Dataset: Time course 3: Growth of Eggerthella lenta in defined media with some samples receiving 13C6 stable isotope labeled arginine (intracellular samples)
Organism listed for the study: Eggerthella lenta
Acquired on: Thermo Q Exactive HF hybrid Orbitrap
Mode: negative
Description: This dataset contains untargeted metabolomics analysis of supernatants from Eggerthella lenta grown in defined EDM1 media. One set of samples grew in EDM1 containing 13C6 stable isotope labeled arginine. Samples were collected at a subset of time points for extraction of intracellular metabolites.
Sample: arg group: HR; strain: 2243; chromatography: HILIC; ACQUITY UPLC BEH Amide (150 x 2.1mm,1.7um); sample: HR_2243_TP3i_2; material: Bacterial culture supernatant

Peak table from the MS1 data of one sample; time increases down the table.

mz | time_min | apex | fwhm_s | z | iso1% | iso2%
108.902 | 6.78 | 1.3e5 | 3 | - | - | -
137.892 | 6.78 | 1.3e5 | 3 | - | - | -
225.897 | 6.78 | 1.1e5 | 3 | - | - | -
110.899 | 6.78 | 9.6e4 | 3 | - | - | -
177.903 | 6.78 | 9.3e4 | 2 | - | - | -
194.906 | 6.78 | 8.9e4 | 3 | - | - | -
174.926 | 6.78 | 7.1e4 | 5 | - | - | -
119.035 | 6.78 | 6.1e4 | 22 | - | - | -
171.932 | 6.78 | 5.6e4 | 4 | - | - | -
165.023 | 6.78 | 5.5e4 | 6 | - | - | -
132.868 | 6.78 | 3.3e4 | 4 | - | - | -
137.036 | 6.78 | 2.4e4 | 12 | - | - | -
189.932 | 6.78 | 2.3e4 | 3 | - | - | -
117.919 | 6.79 | 2.0e5 | 4 | - | - | -
203.083 | 6.79 | 1.7e5 | 3 | 1 | 10 | -
118.931 | 6.79 | 1.2e5 | 8 | - | - | -
246.994 | 6.79 | 3.5e4 | 3 | - | - | -
105.989 | 6.79 | 2.8e4 | 3 | - | - | -
371.006 | 6.80 | 7.2e4 | 3 | - | - | -
370.815 | 6.80 | 4.0e4 | 2 | - | - | -
230.967 | 6.80 | 2.4e4 | 23 | - | - | -
248.033 | 6.81 | 8.5e4 | 3 | - | - | -
415.956 | 6.81 | 3.1e4 | 3 | - | - | -
538.738 | 6.81 | 1.9e4 | 3 | - | - | -
147.045 | 6.82 | 2.1e4 | 3 | - | - | -
132.924 | 6.83 | 1.2e5 | 5 | - | - | -
378.204 | 6.83 | 4.0e4 | 4 | - | - | -
158.939 | 6.83 | 2.0e4 | 5 | - | - | -
109.030 | 6.83 | 1.8e4 | 12 | - | - | -
202.929 | 6.84 | 9.3e4 | 4 | - | - | -
128.548 | 6.84 | 5.2e4 | 5 | - | - | -
129.373 | 6.84 | 5.1e4 | 6 | - | - | -
130.985 | 6.84 | 4.1e4 | 4 | - | - | -
759.670 | 6.84 | 2.9e4 | 5 | 1 | 66 | -
717.692 | 6.84 | 2.0e4 | 7 | - | - | -
133.924 | 6.84 | 1.9e4 | 2 | - | - | -
548.767 | 6.86 | 2.2e5 | 10 | 1 | 7 | 41
632.729 | 6.86 | 1.1e5 | 9 | 1 | 12 | 55
130.929 | 6.86 | 4.9e4 | 4 | - | - | -
842.633 | 6.86 | 3.1e4 | 4 | - | - | -
132.962 | 6.86 | 2.3e4 | 4 | - | - | -
84.970 | 6.86 | 2.3e4 | 4 | - | - | -
720.688 | 6.86 | 1.8e4 | 6 | - | - | -
758.670 | 6.86 | 1.6e4 | 6 | - | - | -
802.151 | 6.86 | 1.6e4 | 4 | - | - | -
74.221 | 6.86 | 1.6e4 | 4 | - | - | -
800.652 | 6.87 | 6.6e4 | 7 | 1 | 76 | 88
884.614 | 6.87 | 3.9e4 | 5 | 1 | 52 | 71
843.632 | 6.87 | 3.0e4 | 5 | 1 | 69 | -
300.879 | 6.87 | 1.8e4 | 6 | - | - | -
636.726 | 6.87 | 1.8e4 | 7 | - | - | -
114.056 | 6.87 | 1.8e4 | 22 | - | - | -
384.840 | 6.87 | 1.7e4 | 10 | - | - | -
716.691 | 6.88 | 7.6e4 | 8 | - | - | -
91.007 | 6.88 | 1.9e4 | 20 | - | - | -
718.689 | 6.89 | 4.0e4 | 8 | - | - | -
130.051 | 6.91 | 1.7e5 | 4 | - | - | -
90.987 | 6.91 | 5.1e4 | 10 | - | - | -
118.051 | 6.92 | 1.8e5 | 5 | - | - | -
89.024 | 6.92 | 1.5e5 | 3 | - | - | -
91.021 | 6.92 | 3.2e4 | 5 | - | - | -
158.046 | 6.92 | 1.5e4 | 3 | - | - | -
360.099 | 6.94 | 1.2e5 | 4 | 1 | 18 | -
186.023 | 6.94 | 1.1e5 | 5 | - | - | -
214.049 | 6.94 | 8.8e4 | 4 | 1 | 8 | -
213.010 | 6.94 | 7.8e4 | 4 | - | - | -
275.010 | 6.94 | 5.4e4 | 4 | - | - | -
321.015 | 6.94 | 3.8e4 | 4 | - | - | -
299.138 | 6.94 | 2.2e4 | 4 | - | - | -
103.920 | 6.94 | 1.6e4 | 4 | - | - | -
230.013 | 6.96 | 2.2e5 | 5 | - | - | -
165.023 | 6.96 | 4.2e4 | 8 | - | - | -
454.777 | 6.96 | 2.3e4 | 8 | - | - | -
293.176 | 6.96 | 2.2e4 | 7 | - | - | -
372.813 | 6.96 | 2.1e4 | 9 | - | - | -
231.013 | 6.96 | 1.7e4 | 5 | - | - | -
538.738 | 6.96 | 1.7e4 | 8 | - | - | -
313.974 | 6.96 | 1.5e4 | 4 | - | - | -
540.736 | 6.96 | 1.5e4 | 8 | - | - | -
113.926 | 6.97 | 2.0e5 | 6 | - | - | -
132.012 | 6.97 | 1.1e5 | 8 | - | - | -
91.019 | 6.97 | 5.5e4 | 8 | - | - | -
286.854 | 6.97 | 3.7e4 | 9 | - | - | -
117.042 | 6.97 | 2.0e4 | 8 | - | - | -
128.072 | 6.97 | 1.6e4 | 12 | - | - | -
406.769 | 6.97 | 1.5e4 | 10 | - | - | -
120.928 | 6.98 | 2.9e4 | 13 | - | - | -
288.851 | 6.98 | 1.9e4 | 8 | - | - | -
99.926 | 6.99 | 2.1e5 | 5 | - | - | -
89.025 | 6.99 | 1.6e5 | 4 | - | - | -
215.974 | 6.99 | 2.7e4 | 9 | - | - | -
118.051 | 7.01 | 1.5e5 | 18 | - | - | -
370.815 | 7.01 | 3.5e4 | 8 | - | - | -
368.813 | 7.01 | 2.4e4 | 9 | - | - | -
130.051 | 7.02 | 1.8e5 | 12 | - | - | -
200.890 | 7.02 | 6.6e4 | 17 | - | - | -
145.950 | 7.02 | 6.6e4 | 9 | - | - | -
442.813 | 7.02 | 3.5e4 | 7 | - | - | -
128.932 | 7.02 | 2.2e4 | 5 | - | - | -
364.870 | 7.02 | 2.2e4 | 8 | - | - | -
